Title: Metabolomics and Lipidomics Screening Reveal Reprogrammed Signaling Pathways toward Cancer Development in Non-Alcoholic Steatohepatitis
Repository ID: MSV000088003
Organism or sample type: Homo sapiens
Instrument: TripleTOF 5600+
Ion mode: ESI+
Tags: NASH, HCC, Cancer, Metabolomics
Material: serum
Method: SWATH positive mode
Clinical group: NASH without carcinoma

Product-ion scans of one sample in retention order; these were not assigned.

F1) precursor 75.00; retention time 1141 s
50.015 | 1 / 51.023 | 1 / 52.031 | 2 / 53.002 | 15 / 53.039 | 7 / 55.056 | 3 / 58.029 | 10 / 59.050 | 100 / 60.054 | 6 / 60.083 | 8 / 61.034 | 6 / 64.004 | 5 / 65.041 | 1 / 67.990 | 2 / 69.046 | 8 / 70.066 | 1 / 72.043 | 2 / 72.081 | 4

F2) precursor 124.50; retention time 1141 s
55.054 | 6 / 58.064 | 66 / 59.048 | 52 / 59.071 | 16 / 61.028 | 10 / 65.037 | 33 / 70.064 | 7 / 72.079 | 12 / 73.064 | 12 / 77.039 | 8 / 79.051 | 6 / 91.053 | 15 / 93.054 | 9 / 107.060 | 6 / 107.075 | 10 / 108.075 | 7 / 114.090 | 18 / 115.068 | 14 / 118.086 | 100 / 121.027 | 18 / 121.085 | 11 / 122.096 | 12

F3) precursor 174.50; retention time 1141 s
55.055 | 15 / 57.071 | 17 / 73.065 | 20 / 77.039 | 22 / 79.055 | 16 / 81.070 | 18 / 91.054 | 28 / 93.066 | 28 / 102.091 | 34 / 105.035 | 16 / 105.069 | 22 / 117.058 | 42 / 121.029 | 27 / 133.066 | 15 / 135.044 | 49 / 149.025 | 55 / 158.100 | 35 / 158.155 | 100 / 159.157 | 31 / 161.099 | 20 / 162.116 | 18 / 163.040 | 17

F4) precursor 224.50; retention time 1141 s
93.069 | 20 / 129.067 | 17 / 131.082 | 17 / 145.100 | 19 / 149.022 | 100 / 157.101 | 20 / 159.067 | 37 / 163.039 | 16 / 165.054 | 24 / 173.090 | 22 / 177.126 | 22 / 181.122 | 22 / 195.089 | 19 / 205.156 | 83 / 207.160 | 32 / 209.154 | 18 / 213.159 | 22 / 214.090 | 29 / 217.107 | 36 / 219.172 | 27 / 220.181 | 52 / 222.115 | 19

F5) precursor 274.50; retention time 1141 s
57.069 | 4 / 95.085 | 2 / 101.059 | 2 / 111.042 | 3 / 121.028 | 3 / 129.052 | 10 / 133.101 | 2 / 149.023 | 100 / 150.025 | 13 / 185.116 | 8 / 201.044 | 2 / 203.132 | 2 / 205.085 | 7 / 235.192 | 2 / 249.193 | 2 / 251.199 | 2 / 255.170 | 2 / 256.299 | 10 / 257.303 | 3 / 259.188 | 5 / 270.278 | 3 / 270.312 | 2

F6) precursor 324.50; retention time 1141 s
58.066 | 16 / 91.055 | 51 / 112.896 | 8 / 113.060 | 10 / 119.085 | 7 / 131.078 | 9 / 147.080 | 20 / 163.075 | 17 / 199.167 | 7 / 240.268 | 100 / 241.273 | 17 / 295.220 | 9 / 301.138 | 7 / 303.227 | 7 / 304.300 | 26 / 305.245 | 10 / 305.304 | 10 / 307.241 | 8 / 309.221 | 8 / 312.322 | 7 / 313.238 | 21 / 317.121 | 9

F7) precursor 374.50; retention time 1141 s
147.080 | 24 / 149.024 | 92 / 163.076 | 100 / 199.076 | 41 / 299.163 | 45 / 305.250 | 41 / 317.254 | 24 / 323.261 | 26 / 329.249 | 47 / 331.267 | 22 / 347.263 | 34 / 351.192 | 40 / 353.195 | 19 / 355.072 | 19 / 355.288 | 20 / 361.275 | 20 / 363.256 | 21 / 364.258 | 24 / 365.141 | 29 / 365.269 | 32 / 369.233 | 20 / 371.255 | 30

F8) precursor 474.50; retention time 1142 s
227.197 | 46 / 341.019 | 62 / 401.310 | 69 / 409.316 | 43 / 417.296 | 95 / 419.308 | 74 / 429.089 | 44 / 429.340 | 45 / 433.329 | 48 / 437.323 | 49 / 443.311 | 50 / 445.116 | 63 / 445.332 | 100 / 447.354 | 42 / 452.331 | 42 / 453.317 | 42 / 457.288 | 84 / 459.320 | 90 / 461.326 | 77 / 463.261 | 51 / 463.330 | 84 / 465.355 | 45

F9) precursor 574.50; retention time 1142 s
341.305 | 90 / 517.384 | 42 / 535.391 | 46 / 551.387 | 62 / 553.347 | 39 / 553.415 | 46 / 554.348 | 49 / 556.357 | 32 / 557.271 | 35 / 559.307 | 32 / 559.381 | 44 / 559.461 | 38 / 561.308 | 100 / 561.487 | 39 / 562.316 | 49 / 563.328 | 84 / 565.338 | 90 / 567.354 | 48 / 569.319 | 85 / 570.318 | 32 / 571.343 | 83 / 572.343 | 31

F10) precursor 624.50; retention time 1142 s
341.304 | 40 / 355.071 | 46 / 583.327 | 31 / 603.363 | 24 / 605.343 | 41 / 607.365 | 46 / 608.388 | 26 / 609.369 | 25 / 610.186 | 100 / 610.395 | 16 / 611.190 | 60 / 612.186 | 47 / 613.189 | 31 / 615.363 | 17 / 615.442 | 26 / 616.176 | 37 / 617.178 | 21 / 617.431 | 33 / 619.398 | 22 / 619.480 | 36 / 620.423 | 23 / 621.418 | 18

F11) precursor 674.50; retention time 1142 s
341.024 | 27 / 429.094 | 39 / 599.250 | 29 / 616.180 | 49 / 652.423 | 35 / 653.310 | 22 / 653.442 | 35 / 654.442 | 48 / 655.322 | 100 / 655.441 | 23 / 656.340 | 23 / 657.342 | 31 / 657.466 | 23 / 658.364 | 21 / 659.415 | 25 / 660.389 | 27 / 661.407 | 50 / 662.410 | 23 / 663.420 | 33 / 664.457 | 43 / 668.226 | 22 / 669.410 | 24

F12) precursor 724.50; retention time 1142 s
184.072 | 100 / 227.198 | 18 / 623.320 | 20 / 701.370 | 21 / 702.401 | 21 / 702.517 | 28 / 703.323 | 21 / 703.423 | 18 / 705.481 | 23 / 706.453 | 17 / 706.534 | 20 / 707.541 | 21 / 709.444 | 34 / 716.508 | 27 / 717.555 | 45 / 718.475 | 23 / 718.553 | 22 / 719.389 | 44 / 719.503 | 19 / 720.520 | 22 / 721.406 | 16 / 722.426 | 34

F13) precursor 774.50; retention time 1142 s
184.072 | 46 / 185.074 | 4 / 227.199 | 2 / 737.446 | 5 / 738.456 | 3 / 739.453 | 2 / 752.500 | 3 / 753.434 | 2 / 758.218 | 4 / 758.567 | 100 / 759.229 | 3 / 759.571 | 47 / 760.211 | 3 / 760.575 | 29 / 761.582 | 11 / 762.575 | 3 / 764.440 | 2 / 766.560 | 2 / 767.566 | 2 / 768.589 | 2 / 770.519 | 3 / 772.542 | 2

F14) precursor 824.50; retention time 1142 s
184.072 | 72 / 332.333 | 11 / 801.549 | 11 / 804.534 | 26 / 806.568 | 77 / 807.575 | 39 / 808.579 | 100 / 809.586 | 39 / 810.527 | 12 / 810.593 | 73 / 811.479 | 44 / 811.599 | 22 / 811.654 | 24 / 812.509 | 19 / 812.634 | 22 / 813.500 | 14 / 815.523 | 15 / 816.580 | 18 / 819.577 | 11 / 820.523 | 45 / 821.517 | 22 / 822.527 | 67

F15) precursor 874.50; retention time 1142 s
676.409 | 35 / 678.388 | 23 / 724.441 | 28 / 796.514 | 28 / 797.548 | 35 / 799.527 | 25 / 853.130 | 22 / 853.460 | 36 / 854.513 | 40 / 855.504 | 100 / 855.577 | 23 / 856.515 | 58 / 858.541 | 44 / 861.477 | 26 / 861.621 | 32 / 862.479 | 46 / 868.297 | 39 / 870.544 | 32 / 870.635 | 23 / 871.563 | 23 / 872.424 | 26 / 872.567 | 72

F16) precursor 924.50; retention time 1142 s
470.575 | 63 / 674.381 | 43 / 694.381 | 46 / 756.329 | 57 / 764.304 | 43 / 796.535 | 44 / 812.299 | 82 / 814.301 | 47 / 824.285 | 47 / 901.568 | 74 / 904.161 | 56 / 905.521 | 81 / 905.568 | 100 / 906.268 | 47 / 907.463 | 56 / 907.598 | 81 / 919.547 | 44 / 920.587 | 50 / 922.007 | 53 / 922.461 | 62 / 922.591 | 50 / 922.650 | 50

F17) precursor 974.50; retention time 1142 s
112.895 | 60 / 336.688 | 49 / 539.285 | 54 / 674.406 | 61 / 678.397 | 69 / 680.384 | 84 / 898.214 | 84 / 951.605 | 90 / 952.750 | 50 / 953.170 | 72 / 953.509 | 91 / 954.924 | 54 / 956.447 | 45 / 960.142 | 64 / 960.566 | 45 / 961.607 | 73 / 962.633 | 45 / 963.571 | 69 / 966.159 | 100 / 970.171 | 55 / 970.608 | 91 / 971.548 | 82

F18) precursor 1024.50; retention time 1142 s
677.241 | 99 / 796.516 | 40 / 798.523 | 45 / 960.136 | 54 / 974.129 | 49 / 1003.866 | 50 / 1006.804 | 100 / 1007.458 | 70 / 1008.819 | 40 / 1009.600 | 80 / 1010.472 | 40 / 1010.796 | 40 / 1011.397 | 40 / 1012.642 | 90 / 1013.469 | 50 / 1014.994 | 40 / 1015.578 | 70 / 1017.548 | 46 / 1017.619 | 40 / 1019.514 | 70 / 1022.778 | 61 / 1022.900 | 40

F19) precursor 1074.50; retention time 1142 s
797.548 | 87 / 1016.029 | 28 / 1050.610 | 28 / 1051.590 | 57 / 1052.845 | 29 / 1053.482 | 71 / 1055.529 | 32 / 1056.275 | 50 / 1057.655 | 100 / 1057.839 | 29 / 1058.075 | 29 / 1058.390 | 29 / 1058.851 | 50 / 1059.711 | 29 / 1060.668 | 36 / 1066.554 | 29 / 1066.757 | 50 / 1067.495 | 36 / 1068.676 | 29 / 1070.755 | 29 / 1071.486 | 86 / 1072.537 | 87

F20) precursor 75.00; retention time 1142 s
50.019 | 1 / 51.023 | 2 / 53.003 | 12 / 53.040 | 9 / 55.058 | 3 / 57.034 | 2 / 58.033 | 5 / 58.065 | 2 / 58.871 | 6 / 59.049 | 100 / 59.202 | 2 / 60.048 | 11 / 60.083 | 4 / 61.029 | 8 / 65.040 | 7 / 68.047 | 1 / 69.044 | 14 / 70.053 | 3 / 73.066 | 3

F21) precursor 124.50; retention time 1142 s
55.054 | 11 / 57.074 | 10 / 58.065 | 85 / 59.049 | 48 / 59.073 | 20 / 65.039 | 30 / 70.066 | 13 / 71.074 | 10 / 72.083 | 16 / 73.065 | 13 / 77.038 | 12 / 93.034 | 10 / 93.059 | 13 / 108.074 | 12 / 109.014 | 17 / 114.095 | 11 / 116.063 | 13 / 118.086 | 100 / 119.088 | 15 / 121.030 | 22 / 121.073 | 13 / 122.092 | 12

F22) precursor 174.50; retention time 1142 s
65.040 | 9 / 69.069 | 13 / 77.039 | 14 / 91.055 | 12 / 93.063 | 17 / 102.091 | 11 / 105.071 | 11 / 120.081 | 17 / 121.028 | 9 / 133.066 | 14 / 135.045 | 30 / 135.116 | 14 / 149.026 | 35 / 157.092 | 10 / 158.156 | 100 / 159.155 | 15 / 161.106 | 10 / 162.114 | 25 / 163.040 | 11 / 163.126 | 16 / 170.098 | 9 / 172.110 | 9

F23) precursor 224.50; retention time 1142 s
57.069 | 17 / 73.063 | 22 / 81.069 | 16 / 91.052 | 17 / 93.068 | 25 / 129.066 | 17 / 131.082 | 16 / 133.098 | 21 / 141.000 | 15 / 143.079 | 16 / 149.021 | 100 / 159.064 | 35 / 173.080 | 17 / 177.055 | 20 / 177.125 | 17 / 180.086 | 15 / 205.156 | 65 / 206.158 | 20 / 207.151 | 17 / 217.106 | 22 / 220.180 | 25 / 222.112 | 21

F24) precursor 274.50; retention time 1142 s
57.068 | 5 / 71.084 | 2 / 101.057 | 2 / 111.043 | 3 / 121.026 | 4 / 129.053 | 10 / 149.022 | 100 / 150.024 | 15 / 185.116 | 9 / 201.045 | 3 / 203.131 | 2 / 205.087 | 6 / 207.171 | 2 / 219.174 | 2 / 221.114 | 2 / 256.297 | 11 / 257.302 | 2 / 259.190 | 6 / 261.213 | 2 / 266.153 | 2 / 270.276 | 2 / 270.310 | 5

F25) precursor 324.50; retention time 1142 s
58.064 | 15 / 91.053 | 55 / 92.057 | 7 / 112.895 | 10 / 113.059 | 10 / 131.072 | 8 / 147.082 | 20 / 149.023 | 7 / 163.076 | 11 / 199.172 | 9 / 240.269 | 100 / 241.271 | 16 / 279.231 | 16 / 288.267 | 8 / 295.222 | 8 / 304.301 | 30 / 305.247 | 13 / 305.306 | 9 / 307.241 | 9 / 313.237 | 29 / 314.239 | 8 / 318.299 | 9

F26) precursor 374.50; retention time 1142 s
112.896 | 15 / 129.056 | 20 / 135.115 | 17 / 147.077 | 15 / 149.022 | 54 / 161.132 | 16 / 163.075 | 100 / 199.074 | 24 / 259.174 | 15 / 299.161 | 42 / 305.250 | 35 / 317.248 | 26 / 323.260 | 18 / 329.247 | 33 / 335.262 | 34 / 347.263 | 25 / 351.193 | 46 / 355.068 | 17 / 355.289 | 26 / 361.260 | 17 / 365.153 | 23 / 365.272 | 21

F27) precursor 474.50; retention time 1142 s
184.072 | 33 / 227.197 | 47 / 341.015 | 46 / 399.287 | 31 / 401.299 | 57 / 417.296 | 52 / 419.315 | 56 / 429.088 | 35 / 429.328 | 32 / 435.309 | 45 / 437.326 | 37 / 443.312 | 36 / 445.117 | 32 / 445.324 | 92 / 447.347 | 39 / 452.319 | 38 / 453.313 | 40 / 457.289 | 65 / 459.300 | 100 / 461.321 | 72 / 463.339 | 66 / 464.323 | 53

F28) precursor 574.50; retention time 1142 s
341.306 | 78 / 535.395 | 24 / 550.404 | 27 / 553.344 | 39 / 554.342 | 60 / 555.358 | 30 / 558.375 | 22 / 559.291 | 24 / 559.396 | 31 / 559.462 | 41 / 561.309 | 80 / 561.486 | 30 / 562.322 | 43 / 563.332 | 63 / 564.335 | 25 / 564.422 | 30 / 565.344 | 100 / 566.362 | 29 / 569.324 | 87 / 570.334 | 43 / 571.348 | 41 / 572.355 | 40

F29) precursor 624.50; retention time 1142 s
341.305 | 66 / 355.069 | 68 / 356.067 | 21 / 583.324 | 28 / 601.379 | 34 / 603.323 | 22 / 603.408 | 22 / 607.375 | 24 / 608.416 | 27 / 609.427 | 36 / 610.181 | 100 / 611.173 | 71 / 612.180 | 40 / 613.168 | 22 / 615.426 | 49 / 616.175 | 64 / 616.415 | 26 / 617.191 | 23 / 617.445 | 31 / 619.483 | 40 / 620.409 | 24 / 621.384 | 25

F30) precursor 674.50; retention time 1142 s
184.072 | 34 / 341.013 | 35 / 429.082 | 72 / 616.176 | 52 / 637.421 | 40 / 652.426 | 37 / 653.366 | 36 / 653.428 | 33 / 654.143 | 43 / 654.429 | 100 / 655.309 | 60 / 655.424 | 31 / 656.307 | 40 / 657.438 | 34 / 659.386 | 77 / 661.414 | 43 / 663.421 | 45 / 664.447 | 84 / 665.422 | 57 / 667.529 | 42 / 669.472 | 39 / 672.403 | 30

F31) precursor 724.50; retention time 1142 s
184.073 | 100 / 613.393 | 17 / 702.385 | 20 / 704.607 | 17 / 705.468 | 27 / 706.505 | 34 / 708.485 | 47 / 709.415 | 24 / 709.502 | 18 / 710.424 | 17 / 714.344 | 18 / 715.503 | 17 / 716.442 | 21 / 716.530 | 21 / 717.551 | 43 / 718.543 | 24 / 719.393 | 49 / 720.399 | 23 / 721.403 | 17 / 721.487 | 21 / 722.411 | 23 / 722.525 | 24

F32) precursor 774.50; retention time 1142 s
184.071 | 43 / 185.074 | 4 / 737.446 | 4 / 738.452 | 2 / 739.450 | 2 / 752.505 | 2 / 756.552 | 2 / 758.219 | 2 / 758.566 | 100 / 759.206 | 2 / 759.569 | 45 / 760.220 | 1 / 760.578 | 33 / 761.579 | 14 / 762.580 | 4 / 763.413 | 2 / 766.556 | 3 / 767.443 | 2 / 767.569 | 3 / 768.591 | 3 / 770.514 | 3 / 772.570 | 2

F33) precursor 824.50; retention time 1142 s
184.073 | 85 / 332.334 | 12 / 761.450 | 11 / 763.474 | 12 / 773.507 | 12 / 800.538 | 20 / 804.540 | 36 / 806.554 | 86 / 807.463 | 13 / 807.572 | 46 / 808.582 | 100 / 809.590 | 42 / 810.594 | 96 / 811.492 | 60 / 811.605 | 42 / 812.495 | 20 / 812.615 | 36 / 813.538 | 19 / 817.562 | 16 / 820.526 | 66 / 821.531 | 47 / 822.540 | 59

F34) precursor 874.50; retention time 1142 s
678.414 | 39 / 796.517 | 54 / 846.584 | 30 / 851.489 | 30 / 852.584 | 57 / 853.581 | 51 / 854.482 | 54 / 854.557 | 52 / 855.144 | 34 / 855.504 | 100 / 856.495 | 56 / 856.545 | 37 / 857.487 | 88 / 858.511 | 30 / 859.575 | 30 / 861.531 | 40 / 862.507 | 37 / 864.523 | 49 / 865.624 | 30 / 870.548 | 30 / 871.534 | 51 / 872.618 | 31

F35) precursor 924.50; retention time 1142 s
646.248 | 42 / 678.403 | 43 / 690.390 | 58 / 696.380 | 43 / 750.320 | 47 / 766.297 | 40 / 796.535 | 51 / 886.212 | 41 / 900.462 | 41 / 904.395 | 58 / 905.643 | 44 / 907.499 | 66 / 907.574 | 44 / 911.537 | 50 / 917.394 | 44 / 919.444 | 42 / 920.472 | 42 / 920.699 | 44 / 921.506 | 86 / 922.013 | 100 / 922.578 | 58 / 922.822 | 50

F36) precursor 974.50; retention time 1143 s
503.323 | 46 / 559.336 | 43 / 617.166 | 62 / 636.463 | 52 / 690.362 | 66 / 694.386 | 73 / 712.340 | 55 / 788.274 | 81 / 902.214 | 100 / 920.156 | 63 / 926.248 | 49 / 951.083 | 57 / 954.474 | 64 / 956.150 | 57 / 956.671 | 57 / 958.143 | 78 / 959.638 | 64 / 962.963 | 99 / 964.062 | 71 / 964.183 | 57 / 965.220 | 64 / 972.116 | 57

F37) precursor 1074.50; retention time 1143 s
417.134 | 26 / 677.256 | 30 / 796.529 | 30 / 992.836 | 39 / 1050.641 | 43 / 1051.565 | 48 / 1052.708 | 41 / 1053.616 | 86 / 1054.286 | 38 / 1055.302 | 41 / 1055.394 | 27 / 1058.562 | 27 / 1059.822 | 27 / 1060.373 | 35 / 1063.452 | 59 / 1064.833 | 33 / 1065.540 | 100 / 1070.400 | 33 / 1070.736 | 27 / 1071.524 | 65 / 1072.424 | 38 / 1072.522 | 33

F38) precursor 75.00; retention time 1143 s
51.022 | 5 / 53.000 | 13 / 53.038 | 2 / 54.002 | 1 / 57.057 | 2 / 58.066 | 1 / 59.049 | 100 / 60.049 | 7 / 60.081 | 2 / 61.031 | 16 / 65.039 | 6 / 67.051 | 3 / 68.047 | 1 / 69.043 | 18 / 70.064 | 5 / 72.044 | 6 / 72.079 | 7 / 73.065 | 1

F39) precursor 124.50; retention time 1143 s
55.052 | 14 / 58.030 | 10 / 58.064 | 64 / 59.049 | 54 / 59.072 | 26 / 60.046 | 11 / 65.037 | 31 / 70.065 | 12 / 72.080 | 24 / 73.065 | 20 / 77.037 | 12 / 79.051 | 10 / 91.054 | 18 / 93.034 | 12 / 93.058 | 13 / 106.065 | 10 / 107.070 | 10 / 108.082 | 13 / 118.086 | 100 / 119.092 | 9 / 121.031 | 22 / 122.094 | 16

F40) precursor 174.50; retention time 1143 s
79.052 | 9 / 91.053 | 11 / 93.068 | 15 / 102.089 | 18 / 105.069 | 10 / 107.045 | 10 / 121.099 | 15 / 133.067 | 14 / 135.041 | 24 / 135.113 | 9 / 143.081 | 13 / 145.067 | 9 / 146.077 | 9 / 149.022 | 48 / 150.023 | 10 / 152.061 | 12 / 156.076 | 9 / 157.085 | 13 / 158.152 | 100 / 163.035 | 12 / 163.123 | 10 / 170.092 | 14

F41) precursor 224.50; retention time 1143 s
55.054 | 15 / 73.065 | 17 / 91.054 | 15 / 93.071 | 15 / 105.072 | 18 / 117.069 | 14 / 129.069 | 24 / 141.001 | 14 / 145.103 | 20 / 149.023 | 100 / 159.067 | 38 / 177.057 | 30 / 177.128 | 25 / 185.126 | 14 / 205.160 | 89 / 206.164 | 19 / 207.170 | 14 / 217.106 | 41 / 217.172 | 14 / 219.177 | 29 / 220.181 | 46 / 222.115 | 14

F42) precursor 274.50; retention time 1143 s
57.070 | 5 / 81.069 | 2 / 101.060 | 3 / 111.045 | 3 / 121.028 | 3 / 129.054 | 10 / 149.023 | 100 / 150.025 | 10 / 151.111 | 2 / 185.117 | 10 / 201.047 | 2 / 205.085 | 6 / 206.093 | 2 / 235.173 | 2 / 253.172 | 2 / 255.177 | 2 / 256.300 | 8 / 257.303 | 2 / 259.192 | 5 / 270.280 | 2 / 270.317 | 3 / 271.188 | 3

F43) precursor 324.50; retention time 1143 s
58.064 | 16 / 91.052 | 61 / 112.895 | 11 / 113.060 | 9 / 131.070 | 10 / 147.080 | 28 / 149.025 | 9 / 163.075 | 21 / 227.200 | 8 / 240.269 | 100 / 241.273 | 15 / 277.219 | 14 / 279.234 | 15 / 304.300 | 40 / 305.243 | 10 / 305.300 | 8 / 307.231 | 11 / 313.239 | 28 / 317.114 | 10 / 317.198 | 7 / 319.225 | 11 / 321.231 | 8

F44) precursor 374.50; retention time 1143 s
59.060 | 20 / 105.032 | 22 / 112.895 | 26 / 129.059 | 23 / 133.098 | 27 / 147.074 | 25 / 149.022 | 79 / 163.075 | 100 / 199.075 | 22 / 299.164 | 32 / 305.247 | 35 / 317.247 | 26 / 329.246 | 39 / 335.258 | 21 / 347.257 | 21 / 351.195 | 40 / 355.073 | 26 / 355.286 | 28 / 357.275 | 24 / 365.143 | 40 / 365.270 | 23 / 371.245 | 25

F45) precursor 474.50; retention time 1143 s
227.201 | 59 / 341.020 | 62 / 399.287 | 48 / 401.308 | 52 / 417.300 | 79 / 419.316 | 46 / 427.322 | 35 / 435.317 | 40 / 437.324 | 39 / 443.318 | 58 / 445.119 | 66 / 445.332 | 68 / 447.342 | 35 / 451.329 | 36 / 452.324 | 41 / 457.286 | 70 / 459.306 | 100 / 460.318 | 40 / 461.323 | 68 / 463.337 | 67 / 464.339 | 41 / 465.339 | 45

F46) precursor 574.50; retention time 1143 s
341.303 | 52 / 517.384 | 19 / 551.380 | 22 / 553.403 | 29 / 554.346 | 35 / 555.362 | 24 / 557.374 | 24 / 559.381 | 31 / 559.470 | 34 / 560.318 | 21 / 561.322 | 58 / 561.497 | 20 / 562.315 | 24 / 563.330 | 60 / 564.339 | 24 / 565.326 | 100 / 566.322 | 20 / 567.371 | 25 / 569.326 | 49 / 570.329 | 26 / 571.337 | 35 / 572.352 | 33

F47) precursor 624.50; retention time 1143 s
221.085 | 22 / 281.054 | 19 / 341.306 | 62 / 355.069 | 59 / 356.071 | 30 / 583.327 | 28 / 601.425 | 19 / 603.402 | 17 / 605.348 | 34 / 607.358 | 18 / 608.387 | 21 / 609.453 | 24 / 610.191 | 100 / 611.184 | 65 / 612.187 | 39 / 613.191 | 29 / 615.438 | 34 / 616.174 | 42 / 617.178 | 18 / 617.448 | 19 / 619.487 | 33 / 620.456 | 40

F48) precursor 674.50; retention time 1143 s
165.090 | 52 / 341.015 | 70 / 429.088 | 71 / 459.347 | 50 / 461.364 | 46 / 616.169 | 63 / 651.383 | 47 / 652.413 | 66 / 653.391 | 55 / 654.422 | 80 / 655.308 | 86 / 657.357 | 51 / 658.331 | 45 / 659.389 | 46 / 660.406 | 49 / 661.412 | 100 / 663.421 | 63 / 664.458 | 52 / 665.468 | 42 / 667.520 | 40 / 669.330 | 43 / 671.317 | 41

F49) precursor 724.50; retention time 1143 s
184.073 | 100 / 227.204 | 21 / 701.312 | 23 / 702.442 | 17 / 703.441 | 27 / 703.560 | 20 / 705.497 | 17 / 706.535 | 22 / 709.334 | 17 / 709.455 | 54 / 710.543 | 16 / 713.447 | 26 / 716.474 | 27 / 717.543 | 31 / 718.563 | 20 / 719.374 | 24 / 719.458 | 16 / 720.396 | 24 / 720.500 | 16 / 721.324 | 22 / 721.435 | 16 / 722.541 | 16

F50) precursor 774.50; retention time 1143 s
184.073 | 41 / 185.076 | 4 / 737.456 | 4 / 738.449 | 2 / 739.457 | 2 / 755.508 | 2 / 756.553 | 3 / 758.217 | 3 / 758.569 | 100 / 759.219 | 3 / 759.573 | 49 / 760.581 | 29 / 761.587 | 11 / 762.584 | 4 / 766.564 | 3 / 767.452 | 2 / 767.575 | 3 / 769.449 | 2 / 769.590 | 1 / 770.534 | 2 / 771.509 | 1 / 772.583 | 2

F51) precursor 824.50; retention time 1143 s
184.075 | 89 / 763.476 | 16 / 801.466 | 14 / 804.552 | 28 / 805.434 | 14 / 805.564 | 21 / 806.565 | 72 / 807.452 | 18 / 807.577 | 39 / 808.588 | 100 / 809.599 | 50 / 810.600 | 80 / 811.495 | 45 / 811.620 | 35 / 811.677 | 15 / 812.486 | 21 / 812.612 | 32 / 817.512 | 14 / 818.580 | 19 / 820.526 | 64 / 821.541 | 29 / 822.541 | 65

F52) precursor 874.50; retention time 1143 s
417.136 | 33 / 616.170 | 31 / 674.422 | 40 / 678.409 | 43 / 796.519 | 61 / 797.535 | 45 / 798.545 | 35 / 850.600 | 41 / 851.480 | 61 / 853.470 | 28 / 854.508 | 89 / 855.526 | 100 / 856.518 | 31 / 858.484 | 29 / 858.545 | 43 / 861.490 | 81 / 864.619 | 33 / 866.523 | 33 / 867.300 | 33 / 869.559 | 37 / 871.497 | 29 / 872.554 | 68

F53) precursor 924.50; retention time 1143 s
499.283 | 40 / 526.523 | 40 / 676.378 | 41 / 690.381 | 46 / 694.372 | 57 / 748.389 | 48 / 797.521 | 77 / 866.273 | 43 / 874.405 | 40 / 901.531 | 100 / 904.536 | 91 / 905.494 | 53 / 907.491 | 74 / 908.255 | 41 / 910.527 | 47 / 915.487 | 71 / 916.445 | 47 / 917.617 | 35 / 918.516 | 35 / 919.591 | 69 / 921.998 | 71 / 922.625 | 89

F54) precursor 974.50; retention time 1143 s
535.243 | 42 / 542.534 | 42 / 618.449 | 40 / 694.363 | 58 / 796.527 | 51 / 848.233 | 41 / 904.259 | 48 / 951.092 | 56 / 954.604 | 50 / 955.500 | 50 / 956.142 | 44 / 956.556 | 44 / 958.164 | 100 / 958.628 | 66 / 958.733 | 50 / 962.152 | 82 / 962.434 | 50 / 962.621 | 59 / 964.632 | 75 / 966.478 | 56 / 966.686 | 44 / 971.320 | 56

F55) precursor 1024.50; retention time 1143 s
572.388 | 53 / 796.534 | 40 / 798.549 | 53 / 930.224 | 67 / 942.183 | 68 / 1002.114 | 60 / 1005.432 | 80 / 1006.393 | 90 / 1006.845 | 60 / 1006.934 | 100 / 1007.473 | 55 / 1009.059 | 60 / 1010.715 | 86 / 1011.505 | 45 / 1012.408 | 61 / 1014.355 | 71 / 1015.481 | 70 / 1016.660 | 50 / 1016.723 | 50 / 1019.408 | 81 / 1019.787 | 40 / 1021.334 | 60

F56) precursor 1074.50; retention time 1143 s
780.525 | 40 / 958.152 | 61 / 1050.594 | 92 / 1051.479 | 43 / 1052.607 | 64 / 1053.625 | 43 / 1054.445 | 57 / 1054.702 | 43 / 1055.195 | 50 / 1056.657 | 57 / 1056.969 | 57 / 1058.589 | 43 / 1058.664 | 65 / 1063.389 | 78 / 1064.629 | 65 / 1064.717 | 65 / 1067.532 | 100 / 1068.128 | 43 / 1069.597 | 40 / 1069.738 | 50 / 1071.516 | 50 / 1072.503 | 57

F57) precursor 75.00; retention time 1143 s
51.021 | 2 / 53.002 | 13 / 53.038 | 6 / 55.056 | 4 / 56.051 | 3 / 57.039 | 2 / 58.031 | 3 / 58.066 | 4 / 59.050 | 100 / 60.048 | 6 / 60.082 | 6 / 61.035 | 11 / 65.038 | 4 / 67.989 | 1 / 69.045 | 17 / 70.065 | 8 / 72.045 | 4 / 72.082 | 1 / 73.066 | 2

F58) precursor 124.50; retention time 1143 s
55.052 | 8 / 57.066 | 14 / 58.064 | 84 / 59.048 | 39 / 59.072 | 27 / 65.038 | 29 / 68.054 | 8 / 72.080 | 10 / 73.062 | 14 / 79.053 | 9 / 81.067 | 7 / 91.055 | 15 / 106.061 | 12 / 109.011 | 9 / 114.091 | 8 / 115.056 | 10 / 116.056 | 9 / 118.087 | 100 / 119.089 | 17 / 121.032 | 10 / 121.085 | 11 / 122.097 | 16

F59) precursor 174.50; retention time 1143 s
57.069 | 12 / 77.039 | 15 / 91.052 | 12 / 93.064 | 11 / 102.088 | 13 / 103.053 | 14 / 105.029 | 11 / 105.071 | 11 / 107.049 | 12 / 112.894 | 12 / 117.059 | 14 / 135.045 | 37 / 135.102 | 13 / 149.024 | 35 / 152.062 | 14 / 155.065 | 10 / 158.095 | 19 / 158.152 | 100 / 159.155 | 17 / 160.088 | 12 / 162.115 | 17 / 170.095 | 19

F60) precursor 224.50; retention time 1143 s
69.069 | 21 / 73.065 | 18 / 77.039 | 17 / 81.071 | 16 / 93.070 | 19 / 119.086 | 16 / 129.069 | 18 / 141.002 | 23 / 149.024 | 100 / 159.065 | 39 / 163.074 | 18 / 165.054 | 31 / 177.059 | 16 / 193.168 | 15 / 205.159 | 85 / 206.163 | 26 / 211.113 | 17 / 215.102 | 18 / 217.110 | 18 / 219.174 | 21 / 220.180 | 26 / 222.118 | 20

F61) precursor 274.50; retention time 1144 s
57.071 | 4 / 101.059 | 3 / 111.045 | 3 / 112.895 | 2 / 121.028 | 3 / 129.055 | 8 / 149.023 | 100 / 150.026 | 18 / 185.116 | 12 / 201.047 | 3 / 204.138 | 2 / 205.084 | 10 / 206.086 | 2 / 223.171 | 2 / 251.192 | 2 / 253.212 | 3 / 256.299 | 11 / 257.304 | 2 / 259.193 | 7 / 261.223 | 2 / 270.279 | 4 / 270.315 | 2

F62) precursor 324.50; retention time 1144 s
58.065 | 15 / 91.053 | 56 / 113.059 | 10 / 131.075 | 11 / 147.079 | 32 / 163.072 | 18 / 240.267 | 100 / 241.268 | 16 / 279.231 | 21 / 295.219 | 12 / 297.245 | 21 / 299.240 | 10 / 301.136 | 8 / 304.296 | 31 / 305.101 | 8 / 305.250 | 9 / 305.300 | 11 / 307.235 | 11 / 308.282 | 9 / 313.234 | 21 / 317.116 | 9 / 319.224 | 20

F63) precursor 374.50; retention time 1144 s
112.895 | 21 / 129.053 | 20 / 133.099 | 20 / 149.022 | 69 / 163.074 | 100 / 199.073 | 22 / 279.237 | 28 / 299.161 | 44 / 305.248 | 28 / 317.249 | 28 / 322.261 | 20 / 329.242 | 41 / 335.253 | 29 / 347.258 | 23 / 351.190 | 42 / 355.282 | 27 / 363.255 | 37 / 364.251 | 25 / 365.143 | 31 / 365.275 | 32 / 369.226 | 24 / 371.236 | 27
